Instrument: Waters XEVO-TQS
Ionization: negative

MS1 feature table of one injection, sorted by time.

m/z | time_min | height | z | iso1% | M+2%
206.271 | 0.94 | 7.9e6 | - | - | -
223.237 | 0.94 | 7.8e6 | - | - | -
146.987 | 0.94 | 7.8e6 | - | - | -
205.247 | 0.94 | 7.7e6 | - | - | -
150.829 | 0.94 | 7.6e6 | - | - | -
311.646 | 0.94 | 7.6e6 | - | - | -
339.557 | 0.94 | 7.5e6 | - | - | -
297.434 | 0.94 | 7.4e6 | - | - | -
150.701 | 0.94 | 7.3e6 | - | - | -
326.113 | 0.94 | 7.3e6 | - | - | -
311.582 | 0.94 | 7.2e6 | - | - | -
150.765 | 0.94 | 7.0e6 | - | - | -
326.049 | 0.94 | 7.0e6 | - | - | -
326.241 | 0.94 | 6.8e6 | - | - | -
311.966 | 0.94 | 6.7e6 | - | - | -
151.277 | 0.94 | 6.2e6 | - | - | -
146.603 | 0.94 | 6.0e6 | - | - | -
326.177 | 0.94 | 5.9e6 | - | - | -
299.098 | 0.94 | 5.8e6 | - | - | -
305.180 | 0.94 | 5.7e6 | - | - | -
315.039 | 0.94 | 5.3e6 | - | - | -
204.351 | 0.94 | 4.5e6 | - | - | -
206.335 | 0.94 | 4.4e6 | - | - | -
223.877 | 0.99 | 1.2e7 | - | - | -
225.733 | 0.99 | 8.9e6 | - | - | -
225.669 | 0.99 | 7.5e6 | - | - | -
226.117 | 0.99 | 5.0e6 | - | - | -
223.813 | 1.03 | 1.2e7 | - | - | -
225.797 | 1.03 | 9.3e6 | - | - | -
225.221 | 1.03 | 4.5e6 | - | - | -
222.148 | 1.03 | 3.5e6 | - | - | -
221.572 | 1.07 | 1.0e7 | - | - | -
207.808 | 1.07 | 8.8e6 | - | - | -
450.494 | 1.07 | 7.2e6 | - | - | -
450.686 | 1.07 | 5.1e6 | - | - | -
115.360 | 1.07 | 4.8e6 | - | - | -
450.814 | 1.07 | 4.0e6 | - | - | -
127.973 | 1.07 | 3.7e6 | - | - | -
478.467 | 1.12 | 7.8e6 | - | - | -
215.234 | 1.16 | 8.6e6 | - | - | -
478.147 | 1.16 | 6.9e6 | - | - | -
449.725 | 1.16 | 5.7e6 | - | - | -
150.573 | 1.16 | 5.1e6 | - | - | -
340.197 | 1.16 | 2.7e6 | - | - | -
215.298 | 1.21 | 4.2e6 | - | - | -
325.729 | 1.21 | 3.7e6 | - | - | -
449.661 | 1.25 | 5.1e6 | - | - | -
478.595 | 1.25 | 5.0e6 | - | - | -
298.778 | 1.25 | 3.7e6 | - | - | -
301.659 | 1.25 | 3.1e6 | - | - | -
449.981 | 1.29 | 8.3e6 | - | - | -
178.486 | 1.29 | 6.4e6 | - | - | -
311.838 | 1.29 | 3.7e6 | - | - | -
451.198 | 1.29 | 3.2e6 | - | - | -
311.774 | 1.29 | 3.0e6 | - | - | -
477.635 | 1.29 | 3.0e6 | - | - | -
325.857 | 1.29 | 2.9e6 | - | - | -
117.345 | 1.29 | 2.9e6 | - | - | -
477.763 | 1.34 | 5.7e6 | - | - | -
127.717 | 1.34 | 3.3e6 | - | - | -
200.958 | 1.34 | 2.8e6 | - | - | -
337.316 | 1.34 | 2.7e6 | - | - | -
478.019 | 1.38 | 7.1e6 | - | - | -
478.531 | 1.38 | 6.4e6 | - | - | -
477.891 | 1.38 | 6.3e6 | - | - | -
337.188 | 1.38 | 3.7e6 | - | - | -
325.665 | 1.42 | 4.0e6 | - | - | -
179.447 | 1.42 | 3.6e6 | - | - | -
128.101 | 1.42 | 3.6e6 | - | - | -
479.491 | 1.42 | 3.6e6 | - | - | -
364.779 | 1.42 | 3.5e6 | - | - | -
365.099 | 1.42 | 3.3e6 | - | - | -
141.417 | 1.42 | 2.7e6 | - | - | -
450.045 | 1.47 | 9.1e6 | - | - | -
449.917 | 1.47 | 8.8e6 | - | - | -
449.853 | 1.47 | 8.6e6 | - | - | -
449.789 | 1.47 | 7.1e6 | - | - | -
115.360 | 1.47 | 5.0e6 | - | - | -
298.970 | 1.47 | 3.7e6 | - | - | -
217.411 | 1.47 | 3.7e6 | - | - | -
201.022 | 1.47 | 3.7e6 | - | - | -
200.701 | 1.47 | 3.2e6 | - | - | -
301.595 | 1.47 | 3.2e6 | - | - | -
223.172 | 1.47 | 2.9e6 | - | - | -
200.765 | 1.47 | 2.8e6 | - | - | -
298.842 | 1.47 | 2.7e6 | - | - | -
451.518 | 1.47 | 2.5e6 | - | - | -
450.366 | 1.51 | 1.0e7 | - | - | -
450.622 | 1.51 | 6.7e6 | - | - | -
126.244 | 1.51 | 6.6e6 | - | - | -
340.261 | 1.51 | 2.8e6 | - | - | -
478.979 | 1.51 | 2.8e6 | - | - | -
301.403 | 1.51 | 2.6e6 | - | - | -
479.235 | 1.51 | 2.1e6 | - | - | -
450.173 | 1.56 | 9.6e6 | - | - | -
478.275 | 1.56 | 7.8e6 | - | - | -
451.006 | 1.56 | 4.7e6 | - | - | -
477.699 | 1.56 | 3.7e6 | - | - | -
365.035 | 1.56 | 3.7e6 | - | - | -
208.192 | 1.56 | 3.2e6 | - | - | -
